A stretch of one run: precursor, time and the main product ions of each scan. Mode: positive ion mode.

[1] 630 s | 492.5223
(173.0241; 100)
(434.5077; 48)
(474.4269; 27)
(155.9097; 12)
(131.9749; 11)
(114.9865; 10)
(447.4606; 7)
(484.0116; 6)
(475.3251; 5)

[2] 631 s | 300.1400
(283.3158; 100)
(282.2707; 68)
(240.0969; 35)
(258.9812; 27)
(277.2723; 25)
(177.0731; 25)
(125.0947; 18)
(149.0924; 17)
(267.2491; 16)
(245.0929; 13)

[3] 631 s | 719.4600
(184.0729; 100)
(191.1427; 19)
(192.1458; 13)
(301.1401; 13)
(309.2783; 9)
(185.0765; 8)
(199.1325; 8)

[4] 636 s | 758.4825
(184.0728; 100)
(281.0501; 20)
(341.0173; 16)
(355.0708; 10)
(299.0615; 9)
(415.0319; 7)
(283.2620; 6)
(221.0840; 5)
(149.0448; 5)
(147.0644; 5)

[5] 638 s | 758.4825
(741.5403; 100)
(503.1246; 78)
(281.0294; 63)
(429.1240; 61)
(740.4857; 51)
(184.0848; 43)
(700.3913; 36)
(355.0959; 27)
(699.3527; 23)
(698.2029; 20)

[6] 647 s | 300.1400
(282.7375; 100)
(260.1737; 34)
(281.8814; 25)
(199.0987; 19)
(106.1322; 17)
(258.9970; 17)
(245.1335; 13)
(264.0228; 12)
(143.1679; 7)
(238.0290; 6)

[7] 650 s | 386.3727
(368.2790; 100)
(326.2614; 47)
(369.2697; 30)
(377.1343; 16)
(341.2179; 15)
(327.2155; 14)
(268.9161; 12)
(343.2362; 11)
(256.1498; 11)
(370.3147; 11)

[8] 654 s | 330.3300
(312.3468; 100)
(313.2923; 46)
(311.3255; 12)

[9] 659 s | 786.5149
(184.0729; 100)
(327.1943; 15)
(219.1746; 14)
(328.1984; 13)
(299.1987; 13)
(350.1714; 10)
(164.9199; 10)
(311.2947; 9)
(300.2031; 7)
(310.2808; 6)

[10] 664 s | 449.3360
(431.3510; 100)
(449.3424; 82)
(389.1742; 49)
(391.0370; 23)
(413.2602; 21)
(440.3968; 21)
(141.1502; 20)
(438.2872; 16)
(142.1221; 14)
(366.9353; 14)

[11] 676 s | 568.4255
(476.3733; 100)
(338.3067; 33)
(430.3419; 11)
(550.4451; 9)
(429.3423; 5)

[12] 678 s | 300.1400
(282.0241; 100)
(283.2593; 78)
(259.1278; 63)
(240.0673; 38)
(254.1649; 29)
(277.0154; 25)
(218.2422; 19)
(211.2266; 15)
(257.1491; 12)
(106.0529; 5)

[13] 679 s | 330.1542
(312.3166; 100)
(313.2531; 51)
(186.1459; 43)
(270.2292; 25)
(311.3353; 20)
(248.0813; 18)
(272.2409; 17)
(321.7042; 15)
(252.1538; 14)
(254.0939; 14)

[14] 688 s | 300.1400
(283.2093; 100)
(282.1140; 64)
(258.9166; 50)
(240.1900; 26)
(242.0627; 18)
(239.1085; 12)
(212.2516; 12)
(244.9868; 12)
(188.1092; 11)
(277.2057; 10)

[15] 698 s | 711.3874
(653.3356; 100)
(447.1682; 73)
(391.1057; 21)
(353.1879; 18)
(383.1958; 13)
(417.1597; 13)
(323.1779; 9)
(245.0923; 9)
(626.4186; 7)
(680.4704; 5)

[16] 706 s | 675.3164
(615.2313; 100)
(657.6614; 73)
(639.2735; 54)
(617.3038; 52)
(645.3065; 51)
(323.1809; 49)
(656.8578; 42)
(637.4059; 38)
(593.0735; 35)
(646.4077; 30)

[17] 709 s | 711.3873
(653.3819; 100)
(457.2302; 42)
(651.5132; 24)
(626.4248; 23)
(693.4597; 18)
(652.6256; 17)
(703.2708; 16)
(458.3019; 12)
(591.3586; 12)
(629.0134; 12)

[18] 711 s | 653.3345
(447.1825; 100)
(391.0827; 23)
(597.2564; 21)
(636.4515; 14)
(353.2937; 7)
(383.2363; 4)

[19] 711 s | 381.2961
(381.2909; 100)
(164.9200; 6)
(128.9535; 5)
(173.0968; 4)
(265.0364; 4)
(109.1007; 3)
(340.8827; 3)
(251.9174; 3)
(320.2916; 2)
(129.1190; 2)

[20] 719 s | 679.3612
(662.3995; 100)
(433.9682; 22)
(660.8322; 9)
(624.4618; 7)
(652.0210; 5)
(635.2674; 4)

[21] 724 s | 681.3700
(622.3923; 100)
(621.3463; 33)
(639.3536; 22)
(673.1932; 8)
(663.3521; 6)
(625.2955; 6)

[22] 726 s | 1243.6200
(622.3257; 100)
(623.3635; 59)
(621.3851; 57)

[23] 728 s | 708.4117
(622.3113; 100)
(621.2751; 40)
(648.2566; 10)
(691.5493; 10)
(483.3343; 8)
(547.2662; 5)
(646.4141; 4)
(690.2762; 4)

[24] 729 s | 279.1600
(205.0925; 100)
(223.0553; 50)
(149.0025; 26)
(215.0848; 25)
(167.0716; 14)
(261.3167; 4)
(187.1123; 4)

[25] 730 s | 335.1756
(279.1521; 100)
(243.1277; 50)
(271.2648; 42)
(223.0969; 22)
(277.1184; 10)
(281.2122; 8)
(205.1190; 7)
(213.1791; 6)
(215.2310; 5)
(249.2234; 4)

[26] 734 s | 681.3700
(672.9089; 100)
(622.3759; 67)
(500.4899; 59)
(663.6233; 52)
(262.2424; 48)
(621.0740; 34)
(518.5781; 34)
(639.2414; 25)
(501.4330; 17)
(546.8657; 16)

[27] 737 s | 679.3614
(662.5880; 100)
(661.4737; 38)
(621.5013; 27)
(620.4730; 17)
(617.5383; 15)
(619.5022; 13)
(594.6898; 10)
(611.5698; 9)
(353.6523; 9)
(161.0421; 8)

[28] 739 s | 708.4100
(691.5322; 100)
(690.5613; 73)
(626.8933; 59)
(662.7965; 43)
(623.3418; 38)
(648.5010; 35)
(625.8959; 33)
(650.2678; 31)
(622.3425; 26)
(664.2040; 21)

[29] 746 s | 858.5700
(798.0775; 100)
(840.9386; 94)
(799.9957; 80)
(773.4233; 57)
(841.7075; 52)
(849.4231; 49)
(776.1515; 47)
(801.5861; 44)
(840.0714; 41)
(800.6717; 40)

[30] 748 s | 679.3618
(662.5260; 100)
(661.5159; 37)
(621.3927; 33)
(620.5533; 8)
(618.8520; 6)
(536.4063; 4)
(543.4715; 4)
(597.3891; 4)

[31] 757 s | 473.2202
(361.1917; 100)
(473.2206; 74)
(417.1579; 55)
(417.2546; 40)
(147.0202; 13)
(361.0955; 12)
(305.1292; 9)
(165.0308; 8)
(117.0097; 7)
(229.0022; 7)

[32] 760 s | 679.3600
(662.4276; 100)
(661.3917; 68)
(621.3601; 14)
(619.3257; 13)
(587.6084; 7)
(597.0269; 6)
(670.7480; 4)

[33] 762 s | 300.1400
(283.2794; 100)
(240.1195; 95)
(282.2200; 33)
(259.1427; 30)
(255.2083; 21)
(225.0743; 20)
(258.2590; 19)
(83.1038; 15)
(268.3138; 13)
(222.1110; 9)

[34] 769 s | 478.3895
(167.9933; 100)
(128.9531; 19)
(117.0096; 16)
(460.2339; 12)
(164.9200; 11)
(262.9814; 8)
(169.9885; 7)
(95.0854; 6)
(149.1323; 5)
(241.1522; 5)

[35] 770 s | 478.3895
(460.2594; 100)
(461.3498; 52)
(397.1315; 23)
(421.0031; 23)
(418.1820; 20)
(359.1841; 17)
(420.0072; 15)
(167.9905; 13)
(470.0210; 12)
(392.9767; 12)

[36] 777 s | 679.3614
(662.5312; 100)
(661.4395; 72)
(621.4572; 14)
(619.1758; 12)
(660.4570; 10)
(597.1434; 6)
(620.0679; 5)
(618.5159; 5)
(593.8792; 5)

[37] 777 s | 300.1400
(283.2917; 100)
(282.3072; 89)
(258.9394; 66)
(240.2170; 56)
(225.2163; 37)
(257.9460; 32)
(200.9153; 28)
(212.0797; 24)
(199.1708; 19)
(188.1683; 18)

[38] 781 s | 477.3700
(128.9533; 100)
(357.1467; 99)
(164.9195; 71)
(133.0853; 63)
(167.9930; 63)
(301.2112; 34)
(430.3152; 27)
(432.2901; 26)
(275.1300; 24)
(405.0898; 23)

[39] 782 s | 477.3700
(460.3227; 100)
(459.3011; 31)
(417.1074; 25)
(419.0192; 20)
(445.2179; 13)
(441.2548; 12)
(395.1310; 10)
(469.0551; 9)
(458.3626; 8)
(418.0377; 8)

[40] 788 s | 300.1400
(283.1372; 100)
(240.0339; 76)
(282.0806; 39)
(191.1110; 28)
(270.1240; 17)
(241.8726; 17)
(258.9865; 17)
(146.1835; 15)
(252.2937; 15)
(106.0518; 12)

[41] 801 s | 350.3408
(171.0938; 100)
(218.1525; 81)
(332.3813; 12)
(112.1543; 6)
(196.1610; 5)
(266.3308; 5)
(247.2579; 5)
(143.1113; 5)

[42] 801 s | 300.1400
(283.2355; 100)
(258.8568; 71)
(255.9452; 40)
(241.0119; 34)
(265.1508; 31)
(252.2548; 31)
(182.1748; 21)
(260.2121; 19)
(254.2337; 15)
(203.0196; 15)

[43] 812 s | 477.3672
(460.2853; 100)
(459.3664; 43)
(417.2608; 18)
(468.5535; 16)
(458.7205; 16)
(445.2214; 13)
(461.3449; 11)
(394.9414; 9)
(395.9193; 9)
(301.1338; 7)

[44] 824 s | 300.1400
(239.9139; 100)
(282.0039; 82)
(258.9942; 30)
(257.0122; 28)
(272.2239; 28)
(238.1478; 26)
(259.9815; 26)
(143.0900; 25)
(190.0725; 24)
(285.1832; 21)

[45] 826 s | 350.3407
(171.1235; 100)
(218.1220; 79)
(332.3280; 9)
(247.2962; 6)
(154.1837; 5)
(144.1620; 5)
(196.2181; 5)

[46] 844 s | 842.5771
(842.5847; 100)
(824.5010; 78)
(757.4517; 64)
(782.8679; 33)
(787.5234; 21)
(784.4654; 20)
(798.6563; 19)
(760.5247; 14)
(624.3157; 13)
(783.6053; 12)

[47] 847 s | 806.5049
(588.2894; 100)
(806.4986; 99)
(370.1332; 48)
(241.1190; 9)

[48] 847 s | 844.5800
(502.5743; 100)
(520.6487; 75)
(264.2304; 60)
(788.5339; 51)
(682.7471; 30)
(681.9830; 23)
(826.4529; 22)
(759.5782; 21)
(626.1932; 20)
(808.4700; 17)

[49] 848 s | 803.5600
(219.1739; 100)
(220.1773; 79)
(221.1807; 18)
(184.0721; 5)

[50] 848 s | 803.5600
(219.1961; 100)
(220.1824; 72)
(786.4239; 51)
(221.1820; 18)
(730.4802; 10)
(784.9678; 6)
(204.1250; 5)
(203.1902; 4)
(729.4978; 4)

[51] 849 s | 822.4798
(604.2952; 100)
(766.4510; 78)
(386.1869; 12)
(763.6337; 11)
(548.2863; 6)
(804.7497; 6)
(762.8243; 5)
(805.6697; 4)
(518.3382; 4)

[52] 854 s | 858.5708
(640.2446; 100)
(822.4667; 52)
(840.3942; 45)
(798.4993; 31)
(778.5611; 26)
(738.4336; 25)
(422.1582; 22)
(604.3392; 22)
(841.3639; 19)
(800.3963; 16)

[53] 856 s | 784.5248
(309.2778; 100)
(184.0729; 59)
(784.5268; 16)
(133.0858; 13)
(551.7237; 6)
(177.1118; 6)
(434.3456; 6)
(228.1888; 5)
(500.8526; 5)
(497.6870; 5)

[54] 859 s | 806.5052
(588.3240; 100)
(806.5150; 68)
(370.1278; 51)
(589.3193; 17)
(241.1083; 8)
(371.1980; 4)

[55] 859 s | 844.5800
(502.5535; 100)
(520.6329; 85)
(682.7452; 78)
(784.5122; 57)
(826.8400; 55)
(759.6450; 49)
(786.6522; 45)
(787.7020; 32)
(720.7241; 28)
(627.5228; 18)

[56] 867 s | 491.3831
(473.4548; 100)
(482.7107; 63)
(472.8153; 29)
(408.9681; 26)
(483.3488; 24)
(431.1919; 24)
(455.3250; 14)
(252.2789; 13)
(433.3206; 13)
(358.2361; 11)

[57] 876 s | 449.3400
(141.0968; 100)
(308.2297; 98)
(431.5014; 84)
(142.1249; 66)
(291.0953; 66)
(290.1111; 55)
(309.1907; 52)
(389.1923; 50)
(430.7301; 25)
(391.2972; 24)

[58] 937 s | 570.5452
(570.5451; 100)
(272.2607; 54)
(225.1970; 28)
(514.2931; 15)
(254.2919; 11)
(553.4370; 10)
(328.3225; 9)
(496.5198; 8)
(371.1799; 6)
(135.0927; 5)

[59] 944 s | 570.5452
(570.5524; 100)
(272.2850; 61)
(225.2007; 27)
(514.2755; 13)
(254.2857; 12)
(328.3563; 9)
(496.5204; 8)
(135.0780; 5)
(271.2501; 5)
(149.1118; 3)

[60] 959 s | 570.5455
(570.5469; 100)
(272.2663; 59)
(225.1586; 29)
(254.2770; 12)
(328.3193; 9)
(496.4936; 8)
(135.0815; 5)
(271.3317; 4)
(137.0872; 3)
(123.0915; 3)

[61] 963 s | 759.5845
(184.0728; 100)
(281.0514; 17)
(149.0443; 10)
(147.0673; 8)
(358.9598; 7)
(299.0636; 7)
(185.0760; 7)
(100.1245; 7)
(412.0648; 7)
(296.1535; 6)

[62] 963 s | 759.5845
(504.1746; 100)
(281.0037; 74)
(741.7607; 65)
(635.4882; 65)
(184.1206; 62)
(282.1413; 55)
(700.4305; 47)
(701.4314; 46)
(502.9738; 46)
(742.5548; 39)

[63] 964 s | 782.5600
(184.0327; 100)
(185.0309; 18)
(725.5626; 17)
(782.5711; 8)
(726.5396; 8)
(465.2657; 5)
(186.0541; 4)

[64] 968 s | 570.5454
(570.5435; 100)
(272.2855; 57)
(225.2060; 28)
(254.2996; 12)
(496.5711; 9)
(328.3183; 9)
(135.1338; 5)
(149.1888; 4)
(271.3289; 3)
(137.0774; 3)

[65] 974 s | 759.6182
(184.0729; 100)
(523.2609; 38)
(576.4080; 34)
(185.0759; 13)
(540.4715; 12)
(104.1066; 10)
(281.0508; 9)
(558.4133; 6)
(282.0500; 6)
(341.0161; 6)

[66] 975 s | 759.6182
(576.3708; 100)
(700.4417; 54)
(723.6904; 41)
(741.7085; 23)
(523.3334; 18)
(724.6268; 16)
(184.0973; 13)
(740.8105; 12)
(280.9679; 10)
(701.5304; 10)

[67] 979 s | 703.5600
(184.0867; 100)
(185.0616; 29)
(685.6304; 11)
(186.0567; 10)
(684.6392; 7)

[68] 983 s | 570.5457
(272.2758; 100)
(225.1692; 47)
(553.3878; 28)
(254.2871; 27)
(371.1808; 21)
(496.5570; 15)
(328.2980; 14)
(552.6656; 10)
(135.1194; 9)
(271.3036; 7)

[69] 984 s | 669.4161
(611.3487; 100)
(651.6110; 28)
(616.4628; 23)
(652.5367; 22)
(610.3274; 22)
(633.1613; 20)
(239.2853; 14)
(281.2397; 13)
(613.3426; 13)
(545.5494; 13)

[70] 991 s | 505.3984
(496.8128; 100)
(487.5258; 68)
(488.2622; 45)
(497.4567; 42)
(445.2358; 30)
(486.8752; 26)
(446.8072; 16)
(489.2434; 16)
(266.2833; 14)
(403.2043; 11)

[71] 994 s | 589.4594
(531.3798; 100)
(571.6655; 25)
(529.1801; 20)
(570.8462; 19)
(263.2879; 17)
(319.3267; 10)
(515.3951; 8)
(469.4604; 8)
(572.6077; 6)
(554.5175; 6)

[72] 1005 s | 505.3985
(496.8337; 100)
(487.4108; 35)
(497.4656; 23)
(488.3862; 16)
(266.3086; 9)
(445.3575; 8)
(447.2027; 8)
(469.4998; 6)
(475.5725; 5)
(329.2115; 5)

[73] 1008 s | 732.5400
(184.0703; 100)
(185.0493; 28)
(592.5723; 22)
(570.5836; 10)
(186.0475; 10)

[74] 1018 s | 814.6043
(631.4689; 100)
(184.0726; 67)
(146.9812; 45)
(754.4977; 25)
(814.5930; 19)
(609.4879; 17)
(755.4606; 14)
(277.3372; 5)
(585.6310; 5)
(186.1997; 4)

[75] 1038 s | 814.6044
(184.0729; 100)
(754.5011; 8)
(185.0759; 7)
(796.5838; 7)
(158.8988; 4)
(443.2347; 4)
(432.7586; 4)

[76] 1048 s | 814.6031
(629.5936; 100)
(756.5486; 51)
(628.5990; 19)
(627.5497; 13)
(673.5322; 9)

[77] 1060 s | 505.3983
(496.8477; 100)
(487.4372; 48)
(497.5122; 45)
(266.3090; 23)
(488.4379; 22)
(445.1086; 20)
(447.1403; 10)
(363.6766; 10)
(476.3534; 10)
(265.3348; 9)

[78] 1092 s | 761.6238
(523.2408; 100)
(184.0361; 78)
(743.6299; 66)
(578.5098; 49)
(703.5841; 44)
(702.3310; 42)
(634.2131; 27)
(522.3209; 23)
(621.3113; 17)
(560.5334; 17)

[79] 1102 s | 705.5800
(184.0728; 100)
(185.0764; 25)
(186.0773; 10)

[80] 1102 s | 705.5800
(184.0807; 100)
(185.0563; 27)
(687.6603; 11)
(186.0407; 10)
(686.5942; 6)

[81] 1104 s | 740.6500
(184.0627; 100)
(185.0651; 24)
(722.7421; 13)
(710.8113; 9)
(186.0325; 8)

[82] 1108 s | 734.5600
(184.0938; 100)
(185.0476; 26)
(186.0482; 11)

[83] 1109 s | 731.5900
(184.0728; 100)
(185.0764; 26)
(186.0772; 10)

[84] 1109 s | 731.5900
(184.0557; 100)
(185.0691; 31)
(713.6648; 21)
(186.0630; 8)

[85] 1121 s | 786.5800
(184.0730; 100)
(185.0766; 39)
(186.0773; 39)
(187.0810; 8)

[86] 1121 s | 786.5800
(183.9969; 100)
(184.9938; 42)
(186.0435; 32)
(743.4271; 12)
(645.5142; 9)
(187.0763; 6)

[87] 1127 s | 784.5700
(184.0195; 100)
(185.0315; 21)
(724.4635; 11)
(186.1158; 7)

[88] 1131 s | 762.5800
(184.0727; 100)
(186.0626; 65)
(185.0617; 58)
(187.0361; 12)

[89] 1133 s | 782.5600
(723.5472; 100)
(184.0800; 62)
(722.4881; 46)
(599.6270; 10)
(598.6005; 9)
(597.7416; 6)

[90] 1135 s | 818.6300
(184.0581; 100)
(760.5795; 60)
(759.5400; 16)
(780.6183; 8)

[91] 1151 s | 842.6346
(659.4996; 100)
(184.0729; 82)
(146.9816; 41)
(637.5182; 21)
(783.4987; 11)
(284.0184; 5)
(262.2480; 5)
(699.2498; 5)
(105.8669; 4)
(635.1772; 4)

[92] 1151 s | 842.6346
(783.5098; 100)
(784.6276; 56)
(659.5153; 12)

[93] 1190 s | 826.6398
(768.6625; 100)
(767.6336; 77)
(766.6420; 21)
(809.7062; 20)
(184.1051; 17)
(307.2572; 11)
(464.5189; 9)
(808.7159; 8)
(309.3709; 7)
(685.3398; 7)

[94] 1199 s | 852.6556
(794.7065; 100)
(793.6061; 45)
(816.7874; 18)
(834.5974; 17)
(792.9428; 15)
(669.6152; 10)
(464.3547; 9)
(776.5912; 8)
(465.3619; 7)
(814.6763; 6)

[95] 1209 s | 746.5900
(184.0292; 100)
(703.5001; 60)
(185.0426; 26)
(605.5292; 9)
(186.0212; 8)
(623.6666; 6)

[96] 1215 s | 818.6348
(760.6088; 100)
(759.5149; 13)
(184.1158; 10)

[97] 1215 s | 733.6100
(184.0729; 100)
(185.0765; 28)
(186.0773; 11)

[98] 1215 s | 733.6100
(184.0712; 100)
(185.0456; 29)
(715.6087; 21)
(186.1415; 10)

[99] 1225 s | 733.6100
(184.0729; 100)
(185.0765; 26)
(186.0773; 10)

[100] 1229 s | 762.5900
(184.0540; 100)
(185.0386; 27)
(186.0529; 11)

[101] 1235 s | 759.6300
(184.0254; 100)
(185.0454; 27)
(741.6897; 19)
(186.1049; 11)

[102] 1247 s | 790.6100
(184.0729; 100)
(186.0772; 45)
(185.0765; 44)
(187.0809; 10)

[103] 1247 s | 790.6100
(184.0772; 100)
(185.0847; 44)
(186.0685; 42)
(187.0509; 9)

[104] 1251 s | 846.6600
(788.6216; 100)
(808.5579; 75)
(183.9836; 52)
(787.6582; 27)
(809.6017; 20)
(661.6485; 6)
(663.5770; 5)

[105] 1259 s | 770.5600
(629.5549; 100)
(628.6586; 22)
(627.5923; 11)

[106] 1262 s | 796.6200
(184.0684; 100)
(655.6074; 71)
(654.6238; 48)
(737.5698; 23)
(653.6771; 8)
(185.0267; 6)
(613.5246; 5)

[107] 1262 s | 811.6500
(184.0401; 100)
(751.5829; 32)
(185.1027; 18)
(752.6343; 14)
(793.6931; 13)
(631.6901; 8)
(792.6071; 5)
(750.6772; 5)
(630.7447; 5)

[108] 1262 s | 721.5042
(184.0730; 100)
(185.0766; 26)
(186.0773; 14)
(280.2999; 4)

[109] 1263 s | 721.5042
(184.0483; 100)
(185.0481; 26)
(186.0518; 17)
(597.5627; 15)
(280.2894; 8)
(596.5772; 8)
(598.5823; 6)
(663.5317; 4)
(480.3929; 4)

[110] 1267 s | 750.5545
(184.0811; 100)
(625.5443; 68)
(626.5521; 57)
(390.2415; 49)
(707.5333; 20)
(185.0510; 18)
(732.5812; 10)
(364.2366; 9)
(361.2540; 9)
(609.6266; 7)

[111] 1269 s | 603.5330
(603.5386; 100)
(319.2533; 40)
(263.2105; 35)
(267.2044; 15)
(529.4666; 11)
(245.1823; 8)
(175.1280; 6)
(163.1163; 5)
(249.2820; 5)
(547.4916; 5)

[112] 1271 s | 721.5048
(184.0730; 100)
(185.0766; 27)
(186.0773; 16)

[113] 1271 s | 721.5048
(184.0733; 100)
(185.0585; 25)
(186.1348; 20)
(480.4366; 5)

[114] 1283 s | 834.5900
(651.5311; 100)
(775.5237; 47)
(146.9816; 43)
(834.5970; 24)
(629.5501; 24)

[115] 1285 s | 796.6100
(184.0573; 100)
(185.0679; 16)
(527.3723; 9)
(736.6546; 8)
(737.5869; 8)
(526.3275; 4)

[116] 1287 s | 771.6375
(184.0008; 100)
(753.6334; 15)
(711.5422; 11)

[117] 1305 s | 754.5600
(393.2529; 100)
(392.2718; 64)
(394.2439; 58)
(736.5478; 39)
(362.2543; 25)
(363.2288; 15)
(361.2198; 14)
(735.5681; 6)

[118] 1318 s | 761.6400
(184.0472; 100)
(185.0461; 28)
(743.6861; 21)
(186.0342; 9)

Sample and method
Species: Homo sapiens
Acquired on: LTQ Velos ETD
Preparation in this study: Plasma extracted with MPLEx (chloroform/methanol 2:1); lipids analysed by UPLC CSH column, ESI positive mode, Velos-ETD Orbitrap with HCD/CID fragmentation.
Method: LC-MS/MS lipidomics, positive mode
Clinical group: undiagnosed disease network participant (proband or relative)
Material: blood plasma
Study: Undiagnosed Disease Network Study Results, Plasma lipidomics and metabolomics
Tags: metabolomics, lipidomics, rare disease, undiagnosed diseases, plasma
